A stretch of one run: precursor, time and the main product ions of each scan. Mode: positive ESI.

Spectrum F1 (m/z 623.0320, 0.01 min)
#M/Z | Relative intensity
331.954 | 14
393.971 | 18
413.977 | 13
415.973 | 12
455.987 | 15
475.993 | 22
477.988 | 32
540.006 | 93
558.016 | 26
623.031 | 100

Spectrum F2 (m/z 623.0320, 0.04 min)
#M/Z | Relative intensity
393.970 | 19
413.976 | 10
415.972 | 12
455.986 | 13
475.992 | 18
477.989 | 32
540.006 | 80
541.009 | 11
558.016 | 28
623.032 | 100

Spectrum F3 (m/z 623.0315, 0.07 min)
#M/Z | Relative intensity
393.970 | 18
413.977 | 11
415.973 | 13
455.986 | 18
475.994 | 18
477.989 | 36
540.005 | 88
541.007 | 10
558.017 | 28
623.032 | 100

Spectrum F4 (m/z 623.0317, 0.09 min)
#M/Z | Relative intensity
331.955 | 13
393.971 | 22
413.977 | 13
415.972 | 13
455.988 | 17
475.992 | 18
477.989 | 34
540.006 | 94
558.016 | 29
623.032 | 100

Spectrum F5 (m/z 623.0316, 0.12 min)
#M/Z | Relative intensity
393.970 | 16
413.977 | 12
415.972 | 10
455.988 | 14
475.994 | 17
477.989 | 31
540.006 | 85
541.011 | 11
558.018 | 27
623.032 | 100

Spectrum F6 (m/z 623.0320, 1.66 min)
#M/Z | Relative intensity
331.953 | 9
393.972 | 15
413.977 | 13
415.973 | 11
455.986 | 14
475.994 | 16
477.991 | 32
540.006 | 80
558.016 | 29
623.031 | 100

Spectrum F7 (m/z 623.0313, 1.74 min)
#M/Z | Relative intensity
393.970 | 18
413.976 | 11
415.973 | 12
455.987 | 16
475.993 | 18
477.989 | 32
540.006 | 83
541.009 | 11
558.017 | 28
623.032 | 100

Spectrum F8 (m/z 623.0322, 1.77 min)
#M/Z | Relative intensity
393.971 | 17
413.977 | 13
415.974 | 12
455.986 | 17
475.992 | 19
477.989 | 32
540.005 | 86
541.008 | 11
558.016 | 33
623.032 | 100

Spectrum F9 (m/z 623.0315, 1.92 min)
#M/Z | Relative intensity
393.971 | 18
413.976 | 12
415.973 | 11
455.986 | 14
475.993 | 16
477.988 | 31
540.006 | 79
541.008 | 9
558.017 | 26
623.032 | 100

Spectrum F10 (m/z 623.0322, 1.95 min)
#M/Z | Relative intensity
393.971 | 16
413.977 | 12
415.971 | 10
455.988 | 16
475.994 | 17
477.989 | 29
540.006 | 77
541.009 | 12
558.017 | 27
623.032 | 100

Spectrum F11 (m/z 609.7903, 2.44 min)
#M/Z | Relative intensity
70.066 | 4
169.134 | 4
215.139 | 100
216.142 | 13
217.135 | 9
244.166 | 19
259.075 | 4
277.086 | 9
455.214 | 6
488.287 | 13

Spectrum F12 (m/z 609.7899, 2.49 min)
#M/Z | Relative intensity
70.066 | 6
215.139 | 100
216.142 | 14
217.123 | 9
244.130 | 8
244.166 | 18
277.086 | 7
314.171 | 12
455.215 | 6
488.286 | 10

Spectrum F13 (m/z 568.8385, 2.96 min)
#M/Z | Relative intensity
70.066 | 6
129.102 | 6
133.061 | 6
213.088 | 12
226.119 | 17
230.114 | 100
231.117 | 11
339.203 | 12
468.246 | 24
469.249 | 6

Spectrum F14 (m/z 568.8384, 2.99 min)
#M/Z | Relative intensity
70.066 | 7
129.103 | 7
133.061 | 5
213.087 | 13
226.119 | 19
230.114 | 100
231.117 | 11
339.203 | 13
468.245 | 25
469.248 | 6

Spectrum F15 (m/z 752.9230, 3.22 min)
#M/Z | Relative intensity
215.140 | 100
226.119 | 17
229.155 | 23
340.162 | 31
344.184 | 19
453.247 | 31
635.352 | 15
638.350 | 26
653.362 | 37
654.364 | 15

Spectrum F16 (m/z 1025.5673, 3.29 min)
#M/Z | Relative intensity
455.265 | 12
583.324 | 36
584.327 | 13
682.393 | 10
781.461 | 39
782.464 | 20
827.430 | 100
828.433 | 48
829.436 | 12
1025.567 | 55

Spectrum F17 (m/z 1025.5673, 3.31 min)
#M/Z | Relative intensity
455.265 | 16
583.324 | 44
584.327 | 15
682.393 | 28
781.461 | 41
782.464 | 20
827.430 | 100
828.433 | 44
829.437 | 14
1025.568 | 74

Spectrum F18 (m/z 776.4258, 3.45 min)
#M/Z | Relative intensity
229.155 | 13
230.114 | 16
245.114 | 100
246.117 | 12
296.197 | 12
530.298 | 11
583.323 | 34
584.326 | 12
707.410 | 12
725.421 | 23

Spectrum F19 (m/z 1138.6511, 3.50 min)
#M/Z | Relative intensity
455.266 | 21
583.325 | 58
781.462 | 42
782.466 | 25
827.431 | 74
828.432 | 33
894.543 | 36
940.515 | 87
941.516 | 40
1138.652 | 100

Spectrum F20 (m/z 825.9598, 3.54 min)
#M/Z | Relative intensity
227.103 | 26
230.114 | 21
296.198 | 17
344.182 | 100
345.185 | 18
583.324 | 43
626.352 | 19
707.408 | 23
725.420 | 52
726.423 | 22

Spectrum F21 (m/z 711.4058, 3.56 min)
#M/Z | Relative intensity
199.108 | 19
227.103 | 41
229.118 | 12
298.176 | 15
344.182 | 100
345.186 | 19
397.245 | 24
455.266 | 12
496.314 | 29
583.324 | 34

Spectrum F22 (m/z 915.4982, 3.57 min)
#M/Z | Relative intensity
229.155 | 34
261.160 | 14
286.176 | 11
289.156 | 34
383.230 | 100
384.231 | 20
386.209 | 13
627.351 | 29
628.354 | 11
915.500 | 10

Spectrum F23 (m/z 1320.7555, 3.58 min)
#M/Z | Relative intensity
296.198 | 18
492.316 | 13
583.323 | 42
849.521 | 14
926.499 | 100
927.502 | 47
928.509 | 15
977.587 | 32
978.582 | 18
1320.759 | 97

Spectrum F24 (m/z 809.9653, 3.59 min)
#M/Z | Relative intensity
200.140 | 4
211.144 | 4
229.155 | 9
263.139 | 27
264.142 | 4
326.208 | 4
360.192 | 100
361.196 | 22
362.198 | 4
638.350 | 6

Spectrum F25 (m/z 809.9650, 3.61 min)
#M/Z | Relative intensity
197.129 | 4
211.145 | 4
229.155 | 11
244.129 | 6
263.140 | 26
326.207 | 6
360.192 | 100
361.195 | 25
383.228 | 5
638.351 | 5

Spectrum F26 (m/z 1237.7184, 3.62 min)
#M/Z | Relative intensity
245.115 | 26
455.268 | 21
583.323 | 68
584.328 | 18
827.427 | 30
894.548 | 49
895.545 | 20
926.500 | 100
927.503 | 52
1237.721 | 82

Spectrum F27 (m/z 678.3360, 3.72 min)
#M/Z | Relative intensity
116.071 | 10
183.150 | 53
211.145 | 47
229.154 | 11
258.062 | 18
325.141 | 100
326.144 | 20
326.209 | 22
353.137 | 51
450.188 | 10

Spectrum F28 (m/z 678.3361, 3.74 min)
#M/Z | Relative intensity
116.071 | 11
183.149 | 44
211.144 | 49
229.156 | 9
258.063 | 21
325.141 | 100
326.143 | 20
326.208 | 21
353.136 | 48
450.189 | 9

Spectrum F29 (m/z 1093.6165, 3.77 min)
#M/Z | Relative intensity
227.103 | 13
245.114 | 11
344.183 | 100
345.185 | 17
472.240 | 11
583.321 | 23
926.497 | 46
927.503 | 21
928.510 | 7
1032.615 | 9

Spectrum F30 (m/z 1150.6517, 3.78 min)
#M/Z | Relative intensity
342.182 | 17
344.182 | 20
455.265 | 29
583.324 | 100
584.327 | 34
807.476 | 31
808.484 | 14
926.498 | 89
927.502 | 39
1150.651 | 28

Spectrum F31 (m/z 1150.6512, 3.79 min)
#M/Z | Relative intensity
342.181 | 11
344.182 | 22
455.265 | 28
583.325 | 100
584.329 | 35
807.478 | 28
808.478 | 12
926.498 | 78
927.501 | 43
1150.651 | 24

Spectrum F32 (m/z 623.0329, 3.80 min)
#M/Z | Relative intensity
229.155 | 11
393.970 | 14
413.977 | 12
415.974 | 11
455.987 | 15
475.994 | 18
477.989 | 34
540.007 | 83
558.017 | 27
623.033 | 100

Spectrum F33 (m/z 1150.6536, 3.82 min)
#M/Z | Relative intensity
227.104 | 15
245.112 | 18
344.184 | 40
455.267 | 23
583.322 | 100
584.326 | 29
807.482 | 24
926.499 | 81
927.506 | 37
1150.651 | 22

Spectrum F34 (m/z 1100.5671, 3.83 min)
#M/Z | Relative intensity
230.114 | 23
337.225 | 51
344.182 | 55
365.221 | 83
583.324 | 25
594.326 | 97
595.329 | 37
926.501 | 19
1083.550 | 100
1084.555 | 61

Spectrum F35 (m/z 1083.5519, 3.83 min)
#M/Z | Relative intensity
229.154 | 13
337.225 | 11
344.183 | 13
365.220 | 13
577.300 | 9
609.337 | 14
719.345 | 9
1055.551 | 14
1056.550 | 9
1083.551 | 100

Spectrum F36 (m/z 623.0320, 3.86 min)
#M/Z | Relative intensity
183.150 | 26
211.145 | 21
273.135 | 53
301.130 | 31
393.972 | 18
475.994 | 19
477.988 | 28
540.006 | 77
558.016 | 29
623.033 | 100

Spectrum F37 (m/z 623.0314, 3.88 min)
#M/Z | Relative intensity
183.150 | 11
229.154 | 20
273.135 | 16
393.971 | 17
455.987 | 16
475.992 | 15
477.987 | 30
540.005 | 77
558.016 | 29
623.033 | 100

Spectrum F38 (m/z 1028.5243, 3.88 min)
#M/Z | Relative intensity
229.155 | 27
383.229 | 100
384.233 | 21
402.182 | 49
403.184 | 13
499.233 | 13
627.348 | 28
628.354 | 10
646.304 | 14
1028.519 | 29

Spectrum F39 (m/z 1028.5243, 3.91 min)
#M/Z | Relative intensity
229.154 | 33
374.184 | 12
383.229 | 100
384.229 | 17
402.182 | 47
403.183 | 13
499.232 | 10
627.351 | 22
646.299 | 14
1028.526 | 23

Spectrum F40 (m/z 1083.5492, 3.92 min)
#M/Z | Relative intensity
227.103 | 21
344.182 | 100
365.220 | 17
583.323 | 50
584.329 | 16
638.345 | 15
926.495 | 43
927.498 | 17
1032.609 | 17
1083.552 | 56

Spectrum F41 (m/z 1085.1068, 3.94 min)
#M/Z | Relative intensity
227.104 | 14
344.182 | 100
345.183 | 22
583.322 | 33
638.353 | 18
926.504 | 36
927.507 | 19
1032.609 | 18
1033.621 | 11
1083.547 | 81

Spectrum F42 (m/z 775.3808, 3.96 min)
#M/Z | Relative intensity
116.071 | 19
225.138 | 21
233.128 | 64
259.124 | 17
261.123 | 81
279.136 | 21
372.208 | 60
376.185 | 64
400.202 | 100
401.204 | 31

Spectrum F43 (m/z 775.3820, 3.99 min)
#M/Z | Relative intensity
225.141 | 24
229.156 | 27
233.129 | 41
261.124 | 73
279.135 | 22
372.206 | 66
373.213 | 28
376.188 | 34
400.203 | 100
401.205 | 21

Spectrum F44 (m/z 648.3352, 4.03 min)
#M/Z | Relative intensity
229.155 | 69
230.158 | 17
244.127 | 39
261.159 | 16
348.192 | 19
374.192 | 27
438.173 | 30
505.256 | 20
551.255 | 100
552.255 | 30

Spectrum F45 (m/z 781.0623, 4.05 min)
#M/Z | Relative intensity
211.140 | 11
229.154 | 18
235.101 | 7
244.129 | 7
305.013 | 6
326.214 | 6
383.236 | 6
401.028 | 100
402.027 | 20
403.027 | 36

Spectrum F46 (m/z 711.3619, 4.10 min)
#M/Z | Relative intensity
116.072 | 20
183.150 | 55
211.145 | 78
229.154 | 20
291.085 | 26
303.086 | 15
326.206 | 36
358.166 | 100
359.168 | 26
386.161 | 73

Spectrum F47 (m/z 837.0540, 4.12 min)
#M/Z | Relative intensity
429.023 | 100
430.027 | 16
431.021 | 66
432.023 | 10
433.016 | 8

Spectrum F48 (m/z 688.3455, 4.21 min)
#M/Z | Relative intensity
183.148 | 40
211.144 | 36
212.147 | 13
229.155 | 13
268.073 | 16
326.209 | 23
335.151 | 100
336.156 | 16
363.146 | 39
364.147 | 12

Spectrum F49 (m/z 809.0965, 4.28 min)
#M/Z | Relative intensity
276.994 | 3
307.004 | 5
375.056 | 3
415.043 | 100
416.046 | 15
417.041 | 58
418.047 | 12
419.037 | 10

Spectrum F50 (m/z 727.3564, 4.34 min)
#M/Z | Relative intensity
116.071 | 7
183.150 | 37
211.144 | 31
307.083 | 10
326.208 | 23
374.162 | 100
375.165 | 19
402.156 | 42
403.159 | 9
499.208 | 10

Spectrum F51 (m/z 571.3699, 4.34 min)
#M/Z | Relative intensity
116.071 | 5
142.087 | 10
229.160 | 3
310.275 | 100
311.278 | 32
343.164 | 4
374.162 | 4
402.157 | 4
466.328 | 4
571.372 | 13

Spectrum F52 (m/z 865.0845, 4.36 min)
#M/Z | Relative intensity
443.039 | 100
444.041 | 20
445.036 | 61
446.039 | 12
447.033 | 8

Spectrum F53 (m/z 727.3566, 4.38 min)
#M/Z | Relative intensity
183.149 | 28
211.145 | 38
212.147 | 5
307.081 | 9
326.208 | 24
374.162 | 100
375.164 | 21
402.156 | 40
403.158 | 8
499.210 | 9

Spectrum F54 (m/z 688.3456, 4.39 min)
#M/Z | Relative intensity
116.071 | 10
183.150 | 52
211.145 | 55
268.072 | 31
326.208 | 24
335.150 | 100
336.154 | 23
363.146 | 60
364.148 | 14
460.199 | 13

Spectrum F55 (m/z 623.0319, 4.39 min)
#M/Z | Relative intensity
393.970 | 16
413.977 | 11
415.973 | 10
455.986 | 12
475.993 | 14
477.990 | 31
540.006 | 76
541.008 | 10
558.016 | 23
623.032 | 100

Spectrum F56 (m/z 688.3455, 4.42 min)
#M/Z | Relative intensity
116.071 | 14
183.149 | 61
211.145 | 55
268.072 | 36
326.208 | 19
335.151 | 100
336.154 | 23
363.146 | 64
364.149 | 12
460.198 | 13

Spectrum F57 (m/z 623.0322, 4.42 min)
#M/Z | Relative intensity
331.954 | 10
393.971 | 19
413.979 | 10
415.973 | 11
455.988 | 17
475.992 | 23
477.989 | 30
540.006 | 84
558.017 | 27
623.032 | 100

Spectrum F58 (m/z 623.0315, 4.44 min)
#M/Z | Relative intensity
393.971 | 16
413.976 | 15
415.973 | 11
455.987 | 19
475.993 | 22
477.990 | 35
540.006 | 92
541.007 | 11
558.017 | 30
623.032 | 100

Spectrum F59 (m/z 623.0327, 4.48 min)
#M/Z | Relative intensity
393.971 | 19
413.976 | 13
415.973 | 12
455.988 | 16
475.994 | 17
477.991 | 32
540.006 | 84
541.011 | 11
558.017 | 24
623.032 | 100

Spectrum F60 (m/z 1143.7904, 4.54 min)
#M/Z | Relative intensity
376.260 | 100
377.263 | 24
393.287 | 31
394.279 | 11

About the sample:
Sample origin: Escherichia coli
Instrument: impact HD
Extract: methanol-water (4:1)
Project: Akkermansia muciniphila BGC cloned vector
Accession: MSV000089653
